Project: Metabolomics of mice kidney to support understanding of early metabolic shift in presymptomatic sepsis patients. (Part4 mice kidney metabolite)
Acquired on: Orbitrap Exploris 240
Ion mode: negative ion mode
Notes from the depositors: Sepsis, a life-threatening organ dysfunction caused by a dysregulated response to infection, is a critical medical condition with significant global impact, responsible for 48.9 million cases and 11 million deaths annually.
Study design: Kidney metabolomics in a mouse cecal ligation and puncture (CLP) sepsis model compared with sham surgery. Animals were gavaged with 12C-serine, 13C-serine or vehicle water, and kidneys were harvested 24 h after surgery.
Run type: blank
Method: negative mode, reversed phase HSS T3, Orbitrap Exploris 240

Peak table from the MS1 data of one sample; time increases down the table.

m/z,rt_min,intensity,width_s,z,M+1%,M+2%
341.935,6.73,4.5e4,6,-,-,-
324.835,6.73,4.1e4,37,-,-,-
353.849,6.73,3.6e4,22,-,-,-
224.909,6.73,3.5e4,21,-,-,-
124.886,6.73,2.6e4,3,-,-,-
207.012,6.75,6.0e4,3,-,-,-
121.030,6.75,5.5e4,6,-,-,-
225.008,6.75,3.7e4,6,-,-,-
245.887,6.76,6.3e4,55,-,-,-
176.875,6.77,3.6e4,23,-,-,-
226.892,6.78,7.6e4,28,-,-,-
165.894,6.78,3.7e4,32,-,-,-
209.923,6.78,3.5e4,27,-,-,-
136.892,6.78,3.4e4,15,-,-,-
205.883,6.78,3.1e4,19,-,-,-
279.905,6.79,1.1e5,44,-,-,-
556.720,6.79,4.3e4,85,-,-,-
136.902,6.79,3.5e4,86,-,-,-
228.908,6.79,3.3e4,41,-,-,-
281.863,6.79,2.9e4,40,-,-,-
159.887,6.79,2.6e4,15,-,-,-
261.900,6.79,2.5e4,39,-,-,-
302.874,6.80,2.7e4,4,-,-,-
271.065,6.83,5.7e4,5,-,-,-
178.904,6.83,3.2e4,50,-,-,-
394.817,6.83,3.0e4,61,-,-,-
237.873,6.83,2.7e4,36,-,-,-
367.013,6.84,6.6e4,2,-,-,-
331.036,6.84,5.5e4,2,-,-,-
377.041,6.84,4.2e4,2,-,-,-
236.979,6.85,7.0e4,5,-,-,-
102.934,6.85,5.4e4,15,-,-,-
138.907,6.86,1.1e5,44,-,-,-
256.867,6.86,3.5e4,30,-,-,-
261.864,6.86,2.5e4,26,-,-,-
270.971,6.87,5.5e4,30,-,-,-
206.855,6.87,4.4e4,13,-,-,-
339.807,6.87,3.6e4,31,-,-,-
327.831,6.87,3.5e4,46,-,-,-
168.876,6.87,2.7e4,11,-,-,-
151.884,6.88,5.0e4,14,-,-,-
289.895,6.88,3.9e4,38,-,-,-
155.897,6.88,3.5e4,61,-,-,-
185.082,6.88,2.9e4,3,-,-,-
289.141,6.89,1.3e5,3,-,-,-
130.984,6.89,2.9e4,52,-,-,-
357.128,6.91,1.2e5,3,-,-,-
243.135,6.91,6.6e4,3,-,-,-
174.865,6.91,4.0e4,14,-,-,-
187.098,6.91,3.9e4,4,-,-,-
524.775,6.91,3.3e4,20,-,-,-
92.920,6.92,7.1e4,44,-,-,-
131.071,6.92,3.2e4,14,-,-,-
250.884,6.93,5.7e4,33,-,-,-
204.897,6.93,4.4e4,16,-,-,-
130.875,6.93,3.2e4,56,-,-,-
525.808,6.93,2.7e4,72,-,-,-
274.166,6.94,4.6e4,3,-,-,-
654.804,6.95,2.7e4,8,-,-,-
143.884,6.95,2.6e4,9,-,-,-
384.175,6.96,1.2e5,3,-,-,-
514.325,6.96,6.4e4,3,-,-,-
333.178,6.96,5.0e4,3,-,-,-
146.935,6.97,3.5e4,77,-,-,-
171.066,6.99,1.3e5,3,-,-,-
199.043,6.99,6.0e4,3,-,-,-
152.978,6.99,5.9e4,33,-,-,-
154.974,7.01,4.3e4,64,-,-,-
180.989,7.02,9.4e4,4,-,-,-
93.909,7.02,3.1e4,109,-,-,-
176.875,7.02,2.7e4,17,-,-,-
243.124,7.03,4.4e4,3,-,-,-
452.848,7.03,2.5e4,7,-,-,-
330.827,7.04,3.0e4,59,-,-,-
604.793,7.04,2.6e4,15,-,-,-
102.934,7.05,6.0e4,11,-,-,-
377.912,7.05,5.6e4,4,-,-,-
334.036,7.05,5.4e4,3,-,-,-
324.007,7.05,4.5e4,3,-,-,-
387.940,7.05,4.0e4,3,-,-,-
157.087,7.05,3.2e4,3,-,-,-
285.080,7.07,6.7e4,3,-,-,-
514.325,7.07,5.0e4,3,-,-,-
487.306,7.07,4.7e4,3,-,-,-
198.931,7.07,2.5e4,17,-,-,-
182.989,7.08,7.4e4,9,-,-,-
230.986,7.10,8.3e4,3,-,-,-
825.419,7.10,8.2e4,3,2,106,-
410.812,7.10,3.0e4,43,-,-,-
261.134,7.11,1.1e5,3,-,-,-
186.904,7.11,1.0e5,13,-,-,-
227.092,7.11,9.1e4,3,-,-,-
100.953,7.11,3.1e4,65,-,-,-
136.892,7.11,2.7e4,13,-,-,-
365.885,7.11,2.7e4,18,-,-,-
143.932,7.11,2.6e4,38,-,-,-
88.933,7.11,2.5e4,9,-,-,-
210.885,7.13,5.8e4,59,-,-,-
220.896,7.13,5.7e4,36,-,-,-
204.018,7.13,2.9e4,31,-,-,-
213.015,7.14,4.4e4,5,-,-,-
209.923,7.14,3.0e4,11,-,-,-
191.843,7.14,2.7e4,5,-,-,-
178.880,7.15,6.1e4,64,-,-,-
205.014,7.15,3.4e4,28,-,-,-
136.984,7.15,3.0e4,57,-,-,-
310.857,7.16,5.0e4,63,-,-,-
214.926,7.16,3.1e4,37,-,-,-
226.978,7.17,3.4e4,3,-,-,-
398.191,7.18,5.4e4,3,-,-,-
430.021,7.18,3.0e4,3,-,-,-
532.789,7.20,2.7e4,22,-,-,-
197.963,7.21,1.3e5,85,-,-,-
586.818,7.21,3.0e4,58,-,-,-
101.981,7.22,6.0e4,53,-,-,-
690.694,7.22,3.3e4,4,-,-,-
343.893,7.22,2.8e4,13,-,-,-
94.917,7.22,2.6e4,47,-,-,-
230.986,7.23,3.6e4,5,-,-,-
183.005,7.24,1.3e5,3,-,-,-
167.108,7.24,6.2e4,4,-,-,-
102.933,7.24,5.2e4,5,-,-,-
185.082,7.25,9.5e4,5,-,-,-
102.957,7.25,3.8e4,102,-,-,-
299.935,7.26,1.3e5,3,-,-,-
301.932,7.26,5.5e4,3,-,-,-
199.097,7.26,3.6e4,3,-,-,-
270.020,7.27,9.0e4,3,-,-,-
299.096,7.27,5.9e4,3,-,-,-
305.013,7.27,3.1e4,5,-,-,-
332.020,7.28,1.2e5,3,-,-,-
125.097,7.28,1.1e5,3,-,-,-
241.039,7.28,7.8e4,2,-,-,-
329.927,7.28,7.7e4,3,-,-,-
209.080,7.28,7.2e4,3,-,-,-
287.023,7.28,4.9e4,3,-,-,-
318.041,7.28,3.6e4,4,-,-,-
276.994,7.28,3.5e4,3,-,-,-
243.124,7.29,3.7e4,9,-,-,-
277.908,7.31,2.6e4,4,-,-,-
338.023,7.32,1.2e5,3,-,-,-
255.070,7.32,6.9e4,3,-,-,-
340.020,7.32,4.9e4,3,-,-,-
362.030,7.32,4.8e4,3,-,-,-
102.933,7.32,4.7e4,6,-,-,-
301.006,7.32,3.2e4,6,-,-,-
271.166,7.33,4.5e4,3,-,-,-
112.981,7.33,2.5e4,15,-,-,-
69.999,7.34,2.5e4,33,-,-,-
303.145,7.35,4.9e4,3,-,-,-
145.087,7.35,4.6e4,3,-,-,-
133.907,7.35,4.3e4,5,-,-,-
136.892,7.36,3.2e4,7,-,-,-
255.124,7.36,3.1e4,7,-,-,-
152.002,7.37,2.7e4,4,-,-,-
357.196,7.38,1.3e5,3,-,-,-
496.790,7.38,2.6e4,23,-,-,-
241.039,7.39,6.3e4,3,-,-,-
371.255,7.39,5.0e4,3,-,-,-
375.933,7.39,4.6e4,3,-,-,-
271.119,7.41,2.9e4,10,-,-,-
288.937,7.41,2.7e4,33,-,-,-
210.077,7.43,7.5e4,3,-,-,-
133.907,7.44,4.4e4,17,-,-,-
241.914,7.44,3.6e4,8,-,-,-
251.129,7.44,3.3e4,3,-,-,-
300.026,7.45,4.4e4,7,-,-,-
415.954,7.46,8.2e4,3,-,-,-
431.030,7.46,7.8e4,3,-,-,-
267.160,7.46,4.4e4,3,-,-,-
301.023,7.46,2.9e4,4,-,-,-
152.035,7.47,4.1e4,3,-,-,-
403.197,7.47,3.7e4,3,-,-,-
530.792,7.47,3.5e4,43,-,-,-
159.103,7.48,3.9e4,3,-,-,-
271.166,7.48,2.6e4,3,-,-,-
121.029,7.48,2.6e4,17,-,-,-
253.145,7.49,2.6e4,3,-,-,-
168.103,7.51,7.6e4,3,-,-,-
386.860,7.51,3.0e4,61,-,-,-
112.991,7.51,2.7e4,9,-,-,-
112.988,7.53,6.7e4,3,-,-,-
269.085,7.53,5.7e4,3,-,-,-
136.892,7.53,2.6e4,3,-,-,-
185.118,7.54,8.0e4,3,-,-,-
294.065,7.54,6.6e4,3,-,-,-
188.951,7.55,4.3e4,2,-,-,-
205.035,7.55,2.7e4,32,-,-,-
417.213,7.57,9.1e4,3,-,-,-
134.988,7.58,1.2e5,3,-,-,-
152.035,7.58,8.2e4,3,-,-,-
287.150,7.58,7.9e4,3,-,-,-
431.030,7.58,3.4e4,4,-,-,-
345.155,7.59,1.1e5,3,-,-,-
159.103,7.61,4.9e4,3,-,-,-
616.769,7.62,2.8e4,5,-,-,-
860.676,7.62,2.7e4,9,-,-,-
301.006,7.63,4.5e4,3,-,-,-
84.991,7.63,4.0e4,71,-,-,-
271.155,7.63,3.3e4,5,-,-,-
